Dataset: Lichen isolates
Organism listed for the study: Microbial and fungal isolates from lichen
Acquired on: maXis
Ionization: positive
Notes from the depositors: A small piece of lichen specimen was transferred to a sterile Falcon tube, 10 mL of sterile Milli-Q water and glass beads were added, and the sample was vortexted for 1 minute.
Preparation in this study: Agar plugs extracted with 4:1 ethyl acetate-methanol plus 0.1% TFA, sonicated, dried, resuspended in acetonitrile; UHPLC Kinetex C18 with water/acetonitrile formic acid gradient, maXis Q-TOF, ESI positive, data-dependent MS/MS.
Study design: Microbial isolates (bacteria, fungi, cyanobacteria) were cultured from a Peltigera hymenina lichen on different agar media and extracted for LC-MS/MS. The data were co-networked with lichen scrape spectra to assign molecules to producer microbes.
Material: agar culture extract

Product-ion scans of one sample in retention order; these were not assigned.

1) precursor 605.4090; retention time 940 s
Ion m/z: 603.4852,603.3992,600.2605,564.9771,494.3494,426.9951,405.9240,324.2162,280.0522,226.9788
rel_int: 78,95,75,86,80,100,81,73,73,86

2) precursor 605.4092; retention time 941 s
Ion m/z: 603.3072,603.1605,570.3349,528.1107,465.8866,401.9295,345.9020,309.2126,226.9565,158.9665
rel_int: 89,100,81,93,89,86,96,81,81,82

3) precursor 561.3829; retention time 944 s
Ion m/z: 559.5145,559.4601,485.5920,379.9205,370.6896,357.1539,297.2427,249.1493,228.0873,213.1683
rel_int: 100,66,60,70,73,76,66,60,72,61

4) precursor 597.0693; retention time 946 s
Ion m/z: 595.3772,593.5898,563.8481,479.8413,457.8374,432.7610,430.9245,373.3691,364.7890,106.9641
rel_int: 100,66,66,69,68,79,100,68,80,68

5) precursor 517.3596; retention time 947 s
Ion m/z: 515.3855,467.2973,434.4763,380.7272,333.2345,229.1884,226.9550,223.0588,200.0971,135.0029
rel_int: 88,83,94,79,79,90,81,96,85,100

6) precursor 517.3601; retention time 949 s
Ion m/z: 514.4057,477.4150,450.0085,414.4336,343.2211,311.2531,307.6782,279.9054,216.9448,90.9757
rel_int: 75,86,79,91,100,71,87,87,73,80

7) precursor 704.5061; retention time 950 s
Ion m/z: 704.5131,565.4827,564.5044,563.5031,432.9033,327.2627,294.2795,251.2330,226.9478,152.1501
rel_int: 29,13,26,100,11,14,16,11,14,11

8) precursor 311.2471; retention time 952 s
Ion m/z: 309.2018,294.2058,284.2913,278.1630,252.2306,221.1501,219.1431,213.1880,151.1426,46.0617
rel_int: 100,5,14,5,5,9,6,5,5,4

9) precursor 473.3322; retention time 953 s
Ion m/z: 470.5121,468.9678,461.1601,430.0522,418.3039,337.1296,309.2046,270.9767,231.0269,200.9623
rel_int: 70,76,63,62,62,86,67,100,71,60

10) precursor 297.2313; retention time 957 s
Ion m/z: 294.0222,281.2461,275.1543,263.2396,257.1554,256.1471,161.1348,158.9632,130.8769,70.0246
rel_int: 54,75,61,56,100,52,53,87,58,57

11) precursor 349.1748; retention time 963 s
Ion m/z: 347.1913,323.1852,288.2856,203.1693,201.2334
rel_int: 51,100,57,61,82

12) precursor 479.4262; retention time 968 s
Ion m/z: 477.3192,476.2998,463.4040,462.4287,461.4254,423.3782,421.3713,413.9693,297.8233,225.1437
rel_int: 34,22,21,100,27,27,23,25,20,39
